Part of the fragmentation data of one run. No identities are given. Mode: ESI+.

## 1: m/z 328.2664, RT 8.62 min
75.026 999
89.042 35
93.036 61
98.984 919
107.049 26
117.073 159
137.060 163
161.059 34
162.068 131
175.075 44
286.221 148
297.076 113
304.231 48

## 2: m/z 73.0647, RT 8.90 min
58.978 142
73.065 999

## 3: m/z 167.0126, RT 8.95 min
59.049 47
73.065 115
84.960 999
89.060 29
93.070 25
105.963 36
107.085 47
108.961 34
111.020 55
121.101 33
124.956 53
125.964 25
125.986 57
126.972 37
137.060 30
142.967 54
149.024 55
149.096 30

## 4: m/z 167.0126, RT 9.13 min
59.049 59
73.065 183
84.960 999
85.945 30
89.059 29
105.033 168
107.085 42
108.961 31
111.021 71
124.956 84
125.965 52
125.986 54
126.972 58
137.060 27
142.967 63
149.024 62
149.060 30

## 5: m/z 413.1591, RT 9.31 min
51.996 39
99.021 45
137.060 219
193.927 49
201.112 999
202.115 119
213.091 106
219.931 47
229.087 60
245.139 80
259.097 76
349.808 58

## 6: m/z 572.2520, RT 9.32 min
131.050 51
137.060 999
151.075 56
161.060 100
167.070 57
179.070 64
187.074 52
203.070 52
225.091 55
241.086 64
259.097 181
265.085 50
271.097 75
289.109 160
297.113 105
335.130 48
337.107 59
365.136 66

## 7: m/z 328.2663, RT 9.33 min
62.979 25
75.026 825
93.036 37
98.984 999
117.073 42
137.060 179
161.087 38
167.141 37
279.065 39
286.217 39
311.091 61

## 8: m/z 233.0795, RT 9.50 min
111.044 136
117.070 27
129.070 72
145.065 71
155.070 220
157.065 69
160.052 41
173.060 23
173.081 263
174.067 153
175.075 999
176.079 88
187.075 370
189.091 152
199.096 39
215.071 128
217.107 506
233.079 654

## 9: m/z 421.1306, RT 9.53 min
75.026 50
107.049 41
137.060 124
149.046 43
161.059 73
167.070 172
175.075 56
181.051 42
191.070 65
205.086 42
208.073 51
217.086 146
218.094 56
221.083 41
223.042 999
224.048 55
341.138 70
376.946 42

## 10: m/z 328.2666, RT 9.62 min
75.026 742
93.037 43
93.070 44
98.984 999
117.073 78
123.080 54
131.049 68
137.060 535
145.065 41
149.059 53
151.039 85
151.075 68
163.076 42
245.950 41
286.220 56
295.095 73
297.077 49
311.089 44

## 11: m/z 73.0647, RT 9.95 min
65.297 99
73.065 999

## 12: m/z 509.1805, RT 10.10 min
137.060 999
147.044 353
148.047 189
161.059 82
173.059 70
175.075 412
187.075 202
189.090 112
215.070 82
219.102 254
220.105 185
227.070 90
257.080 65
259.096 180
265.086 80
287.091 262
297.111 191
337.106 74

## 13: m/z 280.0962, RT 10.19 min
57.070 87
125.006 35
149.023 999
150.026 134
201.046 38
219.056 80
280.096 179

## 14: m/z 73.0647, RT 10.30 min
69.921 170
73.065 999

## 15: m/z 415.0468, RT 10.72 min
83.085 40
100.112 446
101.116 26
105.034 189
115.075 37
116.079 28
119.086 21
149.060 999
150.064 30
150.984 26
194.974 41
220.990 125
239.000 48
253.740 22
265.016 195
283.026 31
377.867 22
398.788 23

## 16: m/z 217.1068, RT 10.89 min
55.054 64
69.070 170
83.049 267
89.060 35
101.060 59
111.044 623
111.116 41
113.086 32
129.054 44
129.070 36
135.927 48
155.070 999
156.074 35
163.120 39
173.081 855
174.084 49
199.096 75
217.105 747

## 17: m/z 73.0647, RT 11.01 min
57.917 183
73.065 999

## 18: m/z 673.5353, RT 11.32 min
75.026 999
89.041 22
89.059 59
93.036 70
117.073 320
286.219 185
304.230 97
328.267 82

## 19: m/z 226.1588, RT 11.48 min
57.935 9
98.961 44
99.969 131
101.055 8
105.033 16
114.956 40
115.964 19
117.980 80
129.979 11
139.988 36
140.046 13
143.959 97
165.050 10
181.049 21
186.222 109
226.159 999

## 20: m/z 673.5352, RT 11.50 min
75.026 999
76.025 25
89.042 25
93.037 62
117.073 308
286.219 193
304.230 81
328.266 92

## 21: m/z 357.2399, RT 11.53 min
75.026 106
103.890 57
118.077 222
161.096 999
162.099 226
176.119 308
177.091 474
249.184 892
250.188 96
268.719 69

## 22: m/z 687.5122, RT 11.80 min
59.049 38
73.047 31
75.026 999
89.060 27
93.036 42
117.073 315
148.811 22
172.080 21
183.174 29
226.179 94
241.093 26
286.219 115
304.230 47
328.267 34
373.708 22
467.730 27

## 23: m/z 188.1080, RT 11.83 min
58.913 38
67.970 30
69.045 999
70.048 34
75.026 388
77.022 72
85.078 33
95.033 42
101.107 37
105.954 77
106.904 79
145.059 248
147.932 45
171.076 50
173.084 83
188.108 94

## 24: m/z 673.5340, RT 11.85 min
75.026 999
76.026 22
89.042 31
89.060 45
93.037 68
117.073 315
286.219 213
287.222 22
304.229 93
328.266 95

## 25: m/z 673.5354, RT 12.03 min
75.026 999
89.041 34
93.037 62
117.073 312
286.219 200
304.230 106
328.266 86

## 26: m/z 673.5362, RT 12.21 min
75.026 999
76.026 30
89.041 34
93.036 63
117.073 344
286.219 214
287.224 21
304.230 97
328.266 80

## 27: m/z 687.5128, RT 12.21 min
73.047 24
75.026 999
86.939 21
89.041 29
89.059 51
93.036 87
117.073 264
129.973 24
149.044 25
226.181 53
286.220 151
305.121 27
328.265 40
553.295 26

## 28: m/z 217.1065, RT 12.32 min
83.049 52
111.044 176
155.070 370
173.081 341
217.105 999

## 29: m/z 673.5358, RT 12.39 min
75.026 999
76.026 25
89.042 35
93.037 62
117.073 348
286.219 210
304.230 90
328.265 98

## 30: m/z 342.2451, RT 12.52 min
67.054 37
75.026 999
93.036 57
94.083 32
109.100 39
117.073 154
183.174 36
301.140 402
336.201 35

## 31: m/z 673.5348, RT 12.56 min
75.026 999
76.026 23
89.042 29
93.037 64
117.073 329
286.219 212
304.229 96
328.267 99

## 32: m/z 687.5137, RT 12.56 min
75.026 999
93.036 36
104.119 20
117.073 295
183.174 38
226.180 93
256.210 26
286.219 133
304.230 37
328.266 72
342.242 21

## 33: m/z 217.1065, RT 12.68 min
83.049 109
89.972 55
111.044 146
155.070 554
173.080 480
199.097 61
217.105 999

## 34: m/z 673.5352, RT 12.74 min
75.026 999
89.041 33
93.036 68
117.073 321
286.219 210
304.229 106
328.265 93

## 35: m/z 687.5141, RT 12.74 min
75.026 999
93.036 56
117.073 299
183.174 24
226.180 64
256.209 21
286.219 114
304.231 49
328.266 80

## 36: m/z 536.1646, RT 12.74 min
59.085 40
73.047 191
90.088 46
147.943 54
149.045 583
221.084 81
222.098 54
236.896 52
239.096 50
281.051 999
299.061 500
326.966 91
344.977 93
525.869 61

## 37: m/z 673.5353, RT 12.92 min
75.026 999
89.041 33
93.036 49
117.073 300
286.219 193
304.230 81
328.266 98

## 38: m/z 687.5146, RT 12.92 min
75.026 999
89.041 21
93.036 63
117.073 310
183.174 29
226.180 59
286.219 103
300.199 31
304.231 51
328.266 67
342.248 21

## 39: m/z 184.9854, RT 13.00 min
69.045 189
75.026 216
143.063 603
167.100 999
168.102 42
169.079 67

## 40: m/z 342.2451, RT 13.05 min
69.959 36
73.015 36
73.887 32
75.026 999
102.093 35
117.073 206
159.912 43
164.805 45
191.003 41
256.210 54
301.141 402
321.868 42

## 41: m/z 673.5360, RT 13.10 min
75.026 999
76.025 24
93.037 79
117.073 308
286.219 209
304.229 86
328.266 91

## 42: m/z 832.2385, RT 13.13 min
73.047 759
91.057 75
149.045 637
209.011 79
221.084 999
225.043 202
227.022 84
239.095 203
268.978 223
281.051 823
282.052 82
285.009 484
299.061 450
341.018 190
344.977 109
355.069 744
356.069 118
359.028 89

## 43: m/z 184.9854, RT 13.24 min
69.045 194
75.026 244
99.969 24
143.063 616
167.100 999
168.102 23
169.079 83

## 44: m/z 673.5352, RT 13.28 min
75.026 999
89.042 38
93.037 53
117.073 291
286.219 202
304.230 106
328.265 78

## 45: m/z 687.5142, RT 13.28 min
63.951 26
75.026 999
93.037 60
117.073 374
183.175 30
183.192 28
226.181 65
232.276 27
233.793 29
286.220 112
328.267 46
408.828 29
496.044 34
681.568 31

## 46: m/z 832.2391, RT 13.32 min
73.047 896
91.057 114
149.045 717
209.011 87
221.084 999
222.085 94
225.042 280
239.095 277
268.978 216
281.051 827
282.052 108
285.009 476
299.061 439
341.017 233
344.976 112
355.069 766
356.068 114
359.027 151

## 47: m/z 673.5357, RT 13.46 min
75.026 999
89.042 39
93.037 50
117.073 337
286.219 215
304.230 86
328.266 94

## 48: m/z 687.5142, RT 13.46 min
75.026 999
93.037 42
108.039 22
117.073 304
183.175 38
221.034 24
226.181 52
286.220 122
304.229 35
328.264 34
557.937 36

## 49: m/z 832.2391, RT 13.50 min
73.047 826
149.045 656
209.011 68
221.084 999
222.085 85
225.043 255
227.023 73
239.095 229
268.978 248
281.051 785
282.051 82
285.009 443
299.061 411
341.017 214
344.975 106
355.069 741
356.069 117
359.028 117

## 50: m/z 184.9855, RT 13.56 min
63.969 23
69.045 184
75.026 240
143.063 566
167.100 999
168.102 25
169.079 35

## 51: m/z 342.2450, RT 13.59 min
56.063 45
75.026 999
106.037 54
117.073 100
199.137 58
217.227 60
226.180 67
239.279 63
301.140 626
303.213 64
311.083 62

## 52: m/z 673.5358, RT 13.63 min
75.026 999
93.037 55
117.073 324
286.219 196
287.220 23
304.230 89
328.265 85

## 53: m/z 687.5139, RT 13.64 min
53.067 21
75.026 999
93.037 49
104.970 34
117.073 304
136.819 31
149.943 27
201.922 27
226.179 117
286.219 121
328.265 110
429.299 34
640.214 32

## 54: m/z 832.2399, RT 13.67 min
73.047 911
91.057 113
149.045 758
167.055 85
209.011 86
221.084 999
225.043 273
239.095 210
268.978 189
281.051 858
282.051 84
285.009 451
299.061 436
341.017 265
344.976 101
355.069 755
356.071 123
359.027 128

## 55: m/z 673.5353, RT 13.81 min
75.026 999
76.025 22
89.042 23
93.037 56
117.073 314
286.219 204
304.230 95
328.265 102

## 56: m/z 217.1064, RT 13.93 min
63.891 34
111.043 61
155.070 347
173.080 199
217.105 999

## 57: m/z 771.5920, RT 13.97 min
53.980 21
75.026 30
149.045 508
163.025 24
167.057 41
221.085 45
225.043 32
281.051 30
286.220 62
328.265 131
360.237 999
361.240 110
366.230 28

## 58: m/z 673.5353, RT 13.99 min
75.026 999
89.042 33
93.037 53
117.073 298
286.219 182
304.229 95
328.266 74

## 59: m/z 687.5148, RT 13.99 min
73.047 25
75.026 999
93.036 47
117.073 313
199.789 23
226.181 111
286.220 105
304.229 39
313.842 28
328.266 38
377.247 27
579.051 28

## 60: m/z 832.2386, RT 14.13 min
73.047 809
91.057 70
149.045 638
167.055 73
209.012 73
221.084 999
225.043 263
239.094 254
268.978 188
281.051 778
282.051 110
285.009 465
299.061 350
341.017 206
344.976 130
355.069 643
356.072 106
359.028 117

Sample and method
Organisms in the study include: Aspergillaceae sp., Meruliaceae sp.
Mass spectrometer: Q Exactive Plus
Preparation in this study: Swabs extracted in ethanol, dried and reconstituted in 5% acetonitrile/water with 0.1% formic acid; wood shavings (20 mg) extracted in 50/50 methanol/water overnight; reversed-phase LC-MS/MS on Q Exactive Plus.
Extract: 50/50 methanol/water
Material: unwetted wood shavings
Dataset: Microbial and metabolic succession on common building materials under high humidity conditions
